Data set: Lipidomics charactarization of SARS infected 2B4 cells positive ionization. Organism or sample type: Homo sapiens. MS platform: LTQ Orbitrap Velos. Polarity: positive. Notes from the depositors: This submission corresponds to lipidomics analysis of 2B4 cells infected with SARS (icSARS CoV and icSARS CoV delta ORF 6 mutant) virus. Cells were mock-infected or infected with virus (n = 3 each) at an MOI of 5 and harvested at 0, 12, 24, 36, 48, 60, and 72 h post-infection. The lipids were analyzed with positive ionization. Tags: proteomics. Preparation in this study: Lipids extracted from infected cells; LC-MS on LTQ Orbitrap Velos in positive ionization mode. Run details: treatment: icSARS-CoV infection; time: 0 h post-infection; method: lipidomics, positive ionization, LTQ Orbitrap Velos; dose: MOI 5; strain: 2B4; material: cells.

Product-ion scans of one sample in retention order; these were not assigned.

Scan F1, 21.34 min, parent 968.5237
# STRONG (> 15 %)
951.5620; 703.3480; 857.4878; 817.4125; 573.2892
# WEAK (≤ 15 %)
950.6050; 933.4164; 419.1959; 289.1423; 835.4126

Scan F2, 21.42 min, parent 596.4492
# STRONG (> 15 %)
337.1546; 281.0721
# WEAK (≤ 15 %)
578.3757; 338.1363; 579.3837; 304.2023; 414.2216; 140.9925; 540.3351; 286.2321

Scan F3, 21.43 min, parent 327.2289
# STRONG (> 15 %)
309.2073; 271.1173; 298.2800; 299.2612; 250.9493; 308.2227; 215.0891
# WEAK (≤ 15 %)
281.1703; 285.1479; 310.2320

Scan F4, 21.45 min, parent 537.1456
# STRONG (> 15 %)
520.1960; 277.1209; 519.4230; 501.3588; 518.3366; 527.9924; 504.1053; 278.1127; 481.2759; 520.8948

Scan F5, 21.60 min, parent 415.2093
# STRONG (> 15 %)
119.0420; 295.0629
# WEAK (≤ 15 %)
277.0526; 126.9670; 397.2324; 132.9921; 270.2222; 279.0660; 247.0297; 91.0400

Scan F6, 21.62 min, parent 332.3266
# STRONG (> 15 %)
122.0060; 284.2447; 240.1979; 314.2492; 315.2341
# WEAK (≤ 15 %)
313.2224; 270.2241; 91.1090; 118.0639; 271.2647

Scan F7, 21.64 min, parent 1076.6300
# STRONG (> 15 %)
835.4784; 834.4918; 550.4059
# WEAK (≤ 15 %)
1059.5895; 551.3138; 833.4985; 549.3863; 265.1045; 266.1624; 1058.4587

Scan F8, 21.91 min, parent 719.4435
# STRONG (> 15 %)
544.3013; 600.3667; 488.2253; 534.2051
# WEAK (≤ 15 %)
516.2274; 656.4296; 478.1251; 590.1119; 366.2358; 368.1721

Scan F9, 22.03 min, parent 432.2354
# STRONG (> 15 %)
415.1852; 361.2094; 414.2482; 273.1433; 329.2156; 315.1724; 147.0213; 330.2336; 362.2099; 349.2794

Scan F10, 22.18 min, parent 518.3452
# STRONG (> 15 %)
500.4705; 501.3934; 462.2832; 459.3151; 483.3164; 472.1985; 262.2488; 445.2278; 461.2941; 499.6876

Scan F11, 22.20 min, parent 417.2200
# STRONG (> 15 %)
361.1336; 389.2289; 129.0482; 399.2424
# WEAK (≤ 15 %)
297.1106; 311.1216; 347.1495; 417.2237; 375.1805; 361.7853

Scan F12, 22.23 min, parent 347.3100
# STRONG (> 15 %)
151.0356; 285.2064; 133.0260; 89.0458
# WEAK (≤ 15 %)
329.2043; 291.0809; 290.2480

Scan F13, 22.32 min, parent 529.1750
# STRONG (> 15 %)
473.2594; 512.1913; 511.4551; 455.3048
# WEAK (≤ 15 %)
510.3573; 456.2809; 387.2685; 388.2340; 332.2888; 403.2029

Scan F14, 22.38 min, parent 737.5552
# STRONG (> 15 %)
719.4651; 720.4489; 263.1804; 639.5339; 707.2908; 562.3427; 677.4564; 702.4906; 691.4738
# WEAK (≤ 15 %)
552.5181

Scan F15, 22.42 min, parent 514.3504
# STRONG (> 15 %)
441.2559; 497.3139; 496.4484; 270.2467
# WEAK (≤ 15 %)
443.3319; 505.4664; 385.1875; 495.5213; 288.2415; 458.2694

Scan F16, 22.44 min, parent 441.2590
# STRONG (> 15 %)
385.1912
# WEAK (≤ 15 %)
441.2610; 329.1288; 288.2879

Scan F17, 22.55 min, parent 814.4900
# STRONG (> 15 %)
629.5131; 797.4927; 549.2674
# WEAK (≤ 15 %)
796.5753; 628.7094; 573.2819; 627.5455; 630.1336; 673.5394; 699.4210

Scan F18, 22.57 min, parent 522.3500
# STRONG (> 15 %)
504.3479; 184.0038
# WEAK (≤ 15 %)
505.3160; 503.4695

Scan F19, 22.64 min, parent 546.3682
# STRONG (> 15 %)
529.3618; 528.4059
# WEAK (≤ 15 %)
249.0751; 487.2668; 177.0334; 511.4333; 490.2215; 510.4424; 183.9820; 403.1221

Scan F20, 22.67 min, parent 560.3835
# STRONG (> 15 %)
543.3464; 542.3327; 501.2878
# WEAK (≤ 15 %)
417.2159; 343.2285; 490.3914; 504.2729; 525.3504; 419.3493; 489.4076

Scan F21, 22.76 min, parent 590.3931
# STRONG (> 15 %)
573.3801; 177.0481; 132.0475
# WEAK (≤ 15 %)
572.4192; 447.2853; 530.4352; 555.3591; 560.4722; 392.2701; 534.3582

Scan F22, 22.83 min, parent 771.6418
# STRONG (> 15 %)
754.5533; 753.5278
# WEAK (≤ 15 %)
735.6740; 630.6544; 433.3104; 673.6088; 183.9997; 599.5467; 459.3312; 762.6766

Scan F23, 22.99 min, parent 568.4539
# STRONG (> 15 %)
358.2034; 281.1292; 195.0774
# WEAK (≤ 15 %)
550.4125; 310.1676; 340.1829; 149.0753

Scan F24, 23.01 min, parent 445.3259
# STRONG (> 15 %)
345.2036; 427.2727
# WEAK (≤ 15 %)
415.2865; 389.1877; 429.0782; 346.1807

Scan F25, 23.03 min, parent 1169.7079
# STRONG (> 15 %)
1151.7015; 1169.7007; 860.6829; 698.7144
# WEAK (≤ 15 %)
716.6547; 536.5870; 1082.6927; 1134.8021; 1106.7255; 834.4039

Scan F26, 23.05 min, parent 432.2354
# STRONG (> 15 %)
343.9758; 415.2100; 414.2423; 376.2644; 343.0021; 171.0886; 172.0632; 361.2073; 342.0090; 386.3150

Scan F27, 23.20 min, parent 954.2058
# STRONG (> 15 %)
580.1614
# WEAK (≤ 15 %)
598.1339; 937.1076; 339.9460; 552.1340

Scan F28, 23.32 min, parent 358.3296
# STRONG (> 15 %)
298.2715; 272.2256; 302.1667; 340.2403
# WEAK (≤ 15 %)
87.0408; 270.2190; 266.1758; 284.2272; 341.1487; 301.1543

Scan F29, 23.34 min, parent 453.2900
# STRONG (> 15 %)
367.2086; 383.1836; 397.2286; 415.2799; 353.1694; 382.1824; 435.2737; 341.1683; 416.2842
# WEAK (≤ 15 %)
195.0726

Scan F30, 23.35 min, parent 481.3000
# STRONG (> 15 %)
381.1860; 481.3040; 463.3036; 445.3236; 425.2336
# WEAK (≤ 15 %)
451.2834; 340.3136; 464.3212; 462.4523; 435.3007

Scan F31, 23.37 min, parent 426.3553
# STRONG (> 15 %)
270.2397; 324.2013; 408.3163; 370.2133; 382.2926; 409.2831; 268.1520; 298.2895; 323.2311; 398.2992

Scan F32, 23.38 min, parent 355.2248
# STRONG (> 15 %)
299.1476; 337.2104
# WEAK (≤ 15 %)
327.2447; 266.9704; 239.1254; 319.2627; 269.1087; 311.2769; 281.2052; 265.2645

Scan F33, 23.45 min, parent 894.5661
# STRONG (> 15 %)
709.3448; 765.3316; 653.2733; 747.4016
# WEAK (≤ 15 %)
691.3564; 708.6846; 597.1717; 859.5479; 803.4901; 543.2756

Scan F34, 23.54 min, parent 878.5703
# STRONG (> 15 %)
749.3858; 693.3235; 731.4195
# WEAK (≤ 15 %)
805.3735; 787.4720; 527.2874; 843.5477; 637.2520; 860.5985; 675.3585

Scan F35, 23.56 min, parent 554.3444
# STRONG (> 15 %)
537.3288; 344.1755; 295.1437
# WEAK (≤ 15 %)
536.5323; 413.2452; 304.2518; 270.2098; 498.2843; 372.2122; 537.9857

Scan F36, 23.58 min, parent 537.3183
# STRONG (> 15 %)
269.0533; 519.4844; 520.2601; 518.5107; 191.0703
# WEAK (≤ 15 %)
439.2232; 270.1080; 289.1369; 504.0668; 209.0237

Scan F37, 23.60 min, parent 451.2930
# STRONG (> 15 %)
415.2964; 381.1891; 351.1726; 433.2997; 395.2120
# WEAK (≤ 15 %)
296.2820; 421.2433; 416.2761; 382.2065; 283.0662

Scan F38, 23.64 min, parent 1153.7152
# STRONG (> 15 %)
1135.7273; 1136.7239; 1068.0712; 1118.7750; 520.5372; 1126.6328; 1020.7577; 608.8785; 861.3468; 887.5334

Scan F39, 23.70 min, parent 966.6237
# STRONG (> 15 %)
837.4899; 893.5140; 875.5442; 819.4826; 931.6196
# WEAK (≤ 15 %)
949.6454; 671.4785; 599.4138; 894.3010; 948.6544

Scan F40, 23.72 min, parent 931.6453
# STRONG (> 15 %)
466.2998; 671.4769
# WEAK (≤ 15 %)
913.5675; 655.4738; 448.3905; 875.6327; 286.9507; 713.4669; 312.2960; 914.6644

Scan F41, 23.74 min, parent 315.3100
# STRONG (> 15 %)
297.2757; 296.2827
# WEAK (≤ 15 %)
254.2641

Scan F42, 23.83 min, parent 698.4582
# STRONG (> 15 %)
625.3421; 681.4514; 680.5463; 518.5282
# WEAK (≤ 15 %)
607.4183; 663.5177; 536.5056; 569.3446; 600.5419; 638.4948

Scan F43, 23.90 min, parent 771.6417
# STRONG (> 15 %)
753.6684; 754.5704; 244.1477; 184.0289; 433.3669; 461.2877; 459.3243; 637.4152; 715.5002; 673.5930

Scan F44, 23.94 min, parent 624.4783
# STRONG (> 15 %)
337.1741; 281.1024
# WEAK (≤ 15 %)
414.2456; 338.2009; 313.2560; 332.2922; 140.9870; 606.4058; 237.0843; 314.2588

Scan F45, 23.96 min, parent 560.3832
# STRONG (> 15 %)
542.3618; 543.3286; 504.2628; 284.2710
# WEAK (≤ 15 %)
551.6868; 419.3475; 177.0158; 524.4459; 486.3911; 525.3889

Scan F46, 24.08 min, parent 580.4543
# STRONG (> 15 %)
265.0849; 321.1559; 524.4042; 237.1035
# WEAK (≤ 15 %)
525.2084; 562.3895; 304.2402; 270.2327; 221.0537; 506.3778

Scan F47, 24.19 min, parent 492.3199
# STRONG (> 15 %)
474.3037; 475.2747; 338.2894; 436.2246
# WEAK (≤ 15 %)
492.3257; 320.3126; 449.2849; 435.1960; 342.2801; 418.3602

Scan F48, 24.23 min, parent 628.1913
# STRONG (> 15 %)
341.2656; 342.2495; 371.0610
# WEAK (≤ 15 %)
610.4193; 611.3701; 223.0072; 593.2674; 445.0901; 269.1592; 203.1403

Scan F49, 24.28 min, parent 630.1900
# STRONG (> 15 %)
392.2932; 341.2801; 342.3282; 612.4305; 594.9114; 343.3850; 345.3300; 613.3656; 373.1344; 611.4557

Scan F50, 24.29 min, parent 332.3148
# STRONG (> 15 %)
122.0141; 284.3305; 314.2513; 315.2274
# WEAK (≤ 15 %)
240.1997; 313.2231; 276.1603; 297.2320; 270.2588; 74.0624

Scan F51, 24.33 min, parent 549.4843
# STRONG (> 15 %)
540.9281; 237.1756; 239.1890
# WEAK (≤ 15 %)
219.1574; 475.4161; 313.2363; 135.0333; 531.3704; 532.4012; 293.2170

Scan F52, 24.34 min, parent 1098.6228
# STRONG (> 15 %)
833.4517; 857.4396; 549.2963
# WEAK (≤ 15 %)
289.1052; 1081.5654; 573.3032; 909.4313; 983.5922; 793.4905; 777.4176

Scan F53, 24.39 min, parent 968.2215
# STRONG (> 15 %)
595.2072; 594.2059
# WEAK (≤ 15 %)
952.1276; 613.1967; 339.9808; 612.1805; 341.0316; 567.2590

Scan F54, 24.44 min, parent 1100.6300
# STRONG (> 15 %)
835.4569; 834.4562; 859.5146; 550.2777; 858.4605; 549.3005; 551.3050; 833.5256
# WEAK (≤ 15 %)
985.5596; 1083.6342

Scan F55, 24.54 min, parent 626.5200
# STRONG (> 15 %)
339.2578; 340.2615
# WEAK (≤ 15 %)
269.1867; 203.1322; 313.2402; 338.2088; 337.1860; 270.1806; 369.2503; 171.0670

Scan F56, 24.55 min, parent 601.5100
# STRONG (> 15 %)
314.2467; 313.2419; 315.2417
# WEAK (≤ 15 %)
270.1857; 269.1835; 271.1807; 204.1334; 583.3428; 203.1219; 344.2215

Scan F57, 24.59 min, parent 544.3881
# STRONG (> 15 %)
526.4207; 488.3745; 527.3823; 183.9877; 509.4355
# WEAK (≤ 15 %)
525.7549; 457.4081; 270.3072; 485.3505; 414.3340

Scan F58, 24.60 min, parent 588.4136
# STRONG (> 15 %)
132.0473; 571.3766; 570.4562
# WEAK (≤ 15 %)
532.4481; 553.4029; 392.3258; 425.3339; 580.1622; 441.4454; 476.3374

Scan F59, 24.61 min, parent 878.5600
# STRONG (> 15 %)
860.5430; 510.3696; 861.5081; 621.5106; 594.4267; 842.5471; 693.5256; 712.4340; 183.9770; 749.4811

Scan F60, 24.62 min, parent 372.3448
# STRONG (> 15 %)
270.2696; 372.3402; 283.2441; 129.0135
# WEAK (≤ 15 %)
354.2766; 316.2242; 271.1302; 284.2084; 355.2161; 356.0431

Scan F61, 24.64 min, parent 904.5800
# STRONG (> 15 %)
887.6096; 886.5771; 286.9214; 844.6923
# WEAK (≤ 15 %)
644.5773; 288.0059; 869.5484; 875.4712; 848.4740; 868.7886

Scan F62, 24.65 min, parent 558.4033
# STRONG (> 15 %)
540.3828; 541.3548; 502.2672; 522.3503; 469.2590; 299.2054; 417.2862; 549.5879; 485.4374; 270.2238

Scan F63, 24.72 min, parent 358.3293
# STRONG (> 15 %)
298.2831; 272.2601; 302.1570; 340.3257
# WEAK (≤ 15 %)
87.0263; 270.2307; 301.1692; 296.2090; 341.2422; 115.0811

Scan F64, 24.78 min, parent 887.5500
# STRONG (> 15 %)
627.5217; 869.5916; 626.5076; 625.5399
# WEAK (≤ 15 %)
282.9265; 628.2470; 870.5526; 851.5730; 831.5236; 370.2964

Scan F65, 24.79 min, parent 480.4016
# STRONG (> 15 %)
480.3992; 463.3804; 462.3133
# WEAK (≤ 15 %)
226.2129; 326.3179; 298.2187; 260.1155; 297.1115; 424.2357; 259.1238

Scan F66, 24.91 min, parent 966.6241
# STRONG (> 15 %)
819.4568; 897.5998; 841.5519; 837.4343; 931.6017; 781.3747; 875.6197; 859.4665; 785.4594; 763.3895

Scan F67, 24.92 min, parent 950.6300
# STRONG (> 15 %)
933.7059; 932.6188
# WEAK (≤ 15 %)
821.5054; 915.6718; 890.5197; 690.4409; 475.2602; 765.5006; 476.3840; 803.5046

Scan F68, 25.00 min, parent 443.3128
# STRONG (> 15 %)
270.2775; 199.1320; 387.2326; 271.2809; 298.3091; 233.1524; 195.1371
# WEAK (≤ 15 %)
288.2883; 369.2428; 331.1929

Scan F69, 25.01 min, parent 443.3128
# STRONG (> 15 %)
387.2020; 425.2957
# WEAK (≤ 15 %)
270.2481; 331.1499; 386.2868; 373.1504; 369.1821; 426.2111; 407.2653; 424.3812

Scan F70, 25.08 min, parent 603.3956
# STRONG (> 15 %)
465.7411
# WEAK (≤ 15 %)
313.1820; 265.1833; 346.2375; 457.2908; 585.3995; 328.1794; 459.2675; 319.2176; 476.3023

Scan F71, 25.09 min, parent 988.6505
# STRONG (> 15 %)
713.4148; 513.2999; 313.1720
# WEAK (≤ 15 %)
401.1593; 841.4876; 255.0785; 513.9243; 641.4590; 714.0422; 971.6160

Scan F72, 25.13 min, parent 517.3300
# STRONG (> 15 %)
460.2960; 461.2242; 459.3813
# WEAK (≤ 15 %)
404.2199; 405.2351; 461.8387; 403.2219

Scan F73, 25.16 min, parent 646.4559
# STRONG (> 15 %)
628.5164; 132.0360; 629.4276; 590.4694; 611.4558; 503.2510
# WEAK (≤ 15 %)
637.3662; 437.3284; 610.4887; 505.3779

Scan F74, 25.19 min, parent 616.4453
# STRONG (> 15 %)
607.5780; 598.3144; 599.3281; 581.3914; 515.3396; 560.3608; 328.2407
# WEAK (≤ 15 %)
298.2791; 580.3979; 341.2856

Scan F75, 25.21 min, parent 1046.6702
# STRONG (> 15 %)
1028.6196; 1046.6782; 1011.7740
# WEAK (≤ 15 %)
1001.6597; 910.8770; 940.6622; 302.2307; 688.4588; 1029.4821; 1010.5366

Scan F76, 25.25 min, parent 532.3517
# STRONG (> 15 %)
476.2780; 514.3391; 475.2669; 515.3658; 474.2658
# WEAK (≤ 15 %)
513.5522; 477.3092; 497.3708; 486.3930; 473.2867

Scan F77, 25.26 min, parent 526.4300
# STRONG (> 15 %)
507.4433; 508.4325; 271.2373; 270.2381
# WEAK (≤ 15 %)
272.2528; 282.1487

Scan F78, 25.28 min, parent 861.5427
# STRONG (> 15 %)
844.6691
# WEAK (≤ 15 %)
601.5615; 843.6437; 845.3306; 800.6725; 592.3846; 801.6730; 342.3716; 386.3383

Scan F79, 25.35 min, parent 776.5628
# STRONG (> 15 %)
281.1282; 591.5715; 594.3713; 577.5452; 195.0913; 758.5652
# WEAK (≤ 15 %)
496.4362; 595.3737; 282.1490; 184.0344

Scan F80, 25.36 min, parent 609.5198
# STRONG (> 15 %)
281.2015; 355.0445; 591.3888; 553.3624; 592.3310; 573.4096; 225.1890; 322.1905; 369.2011; 321.1859

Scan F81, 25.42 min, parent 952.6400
# STRONG (> 15 %)
823.4606; 767.4011; 766.4437; 822.5166; 805.4794; 879.4247; 711.3802
# WEAK (≤ 15 %)
917.6185; 861.5534; 710.4193

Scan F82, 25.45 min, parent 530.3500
# STRONG (> 15 %)
513.3071; 474.2634; 473.2560; 475.2200; 512.3652; 389.2495
# WEAK (≤ 15 %)
409.2687; 511.5151; 270.1815; 418.2581

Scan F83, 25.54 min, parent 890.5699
# STRONG (> 15 %)
872.6021; 631.6082; 609.5906; 834.5171
# WEAK (≤ 15 %)
705.5286; 548.5870; 505.3027; 287.0207; 855.5262; 506.2737

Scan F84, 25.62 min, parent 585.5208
# STRONG (> 15 %)
269.1751; 297.1415; 298.1405; 203.1362; 287.2195; 281.2065; 299.2349
# WEAK (≤ 15 %)
271.1912; 353.2924; 225.1886

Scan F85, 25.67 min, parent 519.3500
# STRONG (> 15 %)
462.2887; 463.2426
# WEAK (≤ 15 %)
461.3267; 444.2724; 445.2650; 500.3258; 501.3205; 406.2316; 388.1928; 463.8969

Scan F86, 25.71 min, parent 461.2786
# STRONG (> 15 %)
405.1838; 387.1813; 443.2560
# WEAK (≤ 15 %)
405.8419; 331.1306

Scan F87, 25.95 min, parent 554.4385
# STRONG (> 15 %)
554.4427; 536.4417; 344.2695; 270.2402; 288.2646; 345.2567
# WEAK (≤ 15 %)
428.3120; 537.4483; 372.2345; 295.1499

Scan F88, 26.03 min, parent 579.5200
# STRONG (> 15 %)
270.2370; 266.2076; 265.2154; 240.1996; 562.4623; 239.1749; 267.2087; 561.3976; 322.2407; 505.5282

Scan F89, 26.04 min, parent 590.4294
# STRONG (> 15 %)
573.4014; 476.2920; 572.4075
# WEAK (≤ 15 %)
303.1382; 313.2280; 314.2406; 534.3008; 420.2245; 475.3467; 544.4954

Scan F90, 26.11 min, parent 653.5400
# STRONG (> 15 %)
342.2859; 341.2861; 653.5354; 368.2399; 343.2872
# WEAK (≤ 15 %)
367.2357; 267.2007; 171.0574; 185.0819; 201.1120

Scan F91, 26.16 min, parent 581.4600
# STRONG (> 15 %)
581.4556; 270.2221; 271.2336; 563.4487
# WEAK (≤ 15 %)
371.0191; 525.2839; 562.4645; 337.1761; 338.1693

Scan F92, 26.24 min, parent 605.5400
# STRONG (> 15 %)
265.2455; 266.2414; 267.2383; 531.5477; 587.4344; 321.2757; 247.2340; 322.2817; 549.4537; 248.2394

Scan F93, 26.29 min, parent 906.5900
# STRONG (> 15 %)
888.6303; 889.8290; 646.5004; 573.1666; 721.3056; 870.5728; 341.3302; 848.5778; 626.5145; 651.6328

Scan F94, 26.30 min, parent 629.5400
# STRONG (> 15 %)
342.3193; 341.3336; 343.3146
# WEAK (≤ 15 %)
270.2256; 269.2334; 203.1911; 271.2401; 344.2653; 204.1710; 396.3372

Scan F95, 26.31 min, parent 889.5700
# STRONG (> 15 %)
629.5085; 628.5632; 627.4955
# WEAK (≤ 15 %)
871.5245; 342.2446; 860.5682; 343.2701; 341.2289; 872.4818; 630.1506

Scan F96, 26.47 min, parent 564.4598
# STRONG (> 15 %)
564.4521; 270.2443; 546.4590
# WEAK (≤ 15 %)
321.1809; 547.3999; 271.2631; 382.2440; 288.2392; 508.2335

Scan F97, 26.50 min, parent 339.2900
# STRONG (> 15 %)
283.1267; 265.2129; 321.2531; 247.2166
# WEAK (≤ 15 %)
135.0614; 324.1552; 95.0967; 282.0937; 149.0810; 109.1351

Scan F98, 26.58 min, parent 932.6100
# STRONG (> 15 %)
914.7034; 286.9228; 859.5999; 747.3726; 876.6231; 627.6200; 903.5729; 896.6017; 897.7392; 672.6239

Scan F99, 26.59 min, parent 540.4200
# STRONG (> 15 %)
484.3527; 270.2387; 522.4284; 521.4648; 344.2410
# WEAK (≤ 15 %)
523.3903; 466.3457; 281.1115; 271.2336; 358.1845

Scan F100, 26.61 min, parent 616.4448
# STRONG (> 15 %)
598.3279; 599.3409; 607.5919; 581.4577; 341.2717; 560.4454; 327.2486; 298.3347; 342.2240
# WEAK (≤ 15 %)
328.3210

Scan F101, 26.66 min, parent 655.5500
# STRONG (> 15 %)
370.2618; 342.2800; 341.2659; 369.2568; 599.3682; 637.4868; 171.0467; 267.2346; 185.0818; 521.3911

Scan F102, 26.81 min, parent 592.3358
# STRONG (> 15 %)
575.1480; 574.4431; 219.1386; 305.1710; 536.3735; 298.2559
# WEAK (≤ 15 %)
184.0415; 265.1937; 576.1287; 282.3238

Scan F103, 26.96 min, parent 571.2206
# STRONG (> 15 %)
554.1835; 553.5477; 197.1126; 515.2919
# WEAK (≤ 15 %)
339.9211; 562.8434; 552.4705; 311.2982; 514.3322; 554.8384

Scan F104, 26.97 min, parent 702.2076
# STRONG (> 15 %)
684.5525; 667.1125; 445.0831; 364.2688; 685.5084; 184.0609; 429.0764; 683.8298; 371.0587; 223.0478

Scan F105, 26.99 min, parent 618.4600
# STRONG (> 15 %)
601.3425; 600.4251; 531.3432; 279.1931
# WEAK (≤ 15 %)
342.2825; 265.2321; 583.4147; 343.3394; 562.3865; 335.2421

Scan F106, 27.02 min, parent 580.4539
# STRONG (> 15 %)
270.2615; 562.4761
# WEAK (≤ 15 %)
337.1892; 271.2653; 563.4686; 281.1073

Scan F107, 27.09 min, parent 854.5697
# STRONG (> 15 %)
836.6189; 655.5734; 544.2967; 837.5460; 183.9992; 669.6169; 819.6612
# WEAK (≤ 15 %)
835.8333; 756.5720; 818.7209

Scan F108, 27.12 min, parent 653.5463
# STRONG (> 15 %)
653.5552; 341.2714; 369.2560; 367.2916; 597.3622; 199.0958; 267.1868; 201.1318; 171.0756; 213.0686

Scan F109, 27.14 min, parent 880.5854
# STRONG (> 15 %)
862.5361; 570.3456; 793.4773; 863.6005; 621.5451; 183.9999; 844.5611
# WEAK (≤ 15 %)
824.5767; 681.5900; 599.5291

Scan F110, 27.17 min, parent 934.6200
# STRONG (> 15 %)
674.5572; 916.6253
# WEAK (≤ 15 %)
673.7704; 283.0536; 917.7433; 676.5977; 905.7228; 287.1448; 652.6178; 878.6559

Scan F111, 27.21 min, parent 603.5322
# STRONG (> 15 %)
341.2778; 603.5264; 265.2050; 319.2381
# WEAK (≤ 15 %)
263.1851; 529.4850; 267.2268; 339.2584; 313.2282; 245.1617

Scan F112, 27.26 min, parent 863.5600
# STRONG (> 15 %)
678.5478; 845.6040; 652.5434; 511.3607; 510.4005; 603.5682; 651.5425
# WEAK (≤ 15 %)
846.6072; 677.5772; 819.6200

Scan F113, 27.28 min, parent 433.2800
# STRONG (> 15 %)
397.2917; 363.1854; 377.2112
# WEAK (≤ 15 %)
415.2947; 398.3108; 416.2166; 320.9364; 364.2752; 311.3164

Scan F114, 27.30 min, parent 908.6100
# STRONG (> 15 %)
648.5952; 650.5461; 890.6006; 879.5437; 628.6521; 282.9992; 649.5645; 626.7334; 647.4927; 891.6467

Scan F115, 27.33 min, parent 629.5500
# STRONG (> 15 %)
629.5575; 345.2570; 341.2820; 342.2801; 343.2812; 289.2008; 271.1899; 267.2331
# WEAK (≤ 15 %)
555.5145; 163.0756

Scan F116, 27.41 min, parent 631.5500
# STRONG (> 15 %)
346.2668; 345.2619; 290.2152; 347.2631; 342.2855; 289.2200; 267.2415; 556.5457; 268.2236; 341.3060

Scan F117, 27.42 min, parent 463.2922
# STRONG (> 15 %)
427.3157; 363.1816; 463.2866; 445.3029
# WEAK (≤ 15 %)
407.2496; 433.2503; 446.3159

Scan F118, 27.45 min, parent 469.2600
# STRONG (> 15 %)
433.2699; 399.1833
# WEAK (≤ 15 %)
413.2301; 451.3160; 433.8951
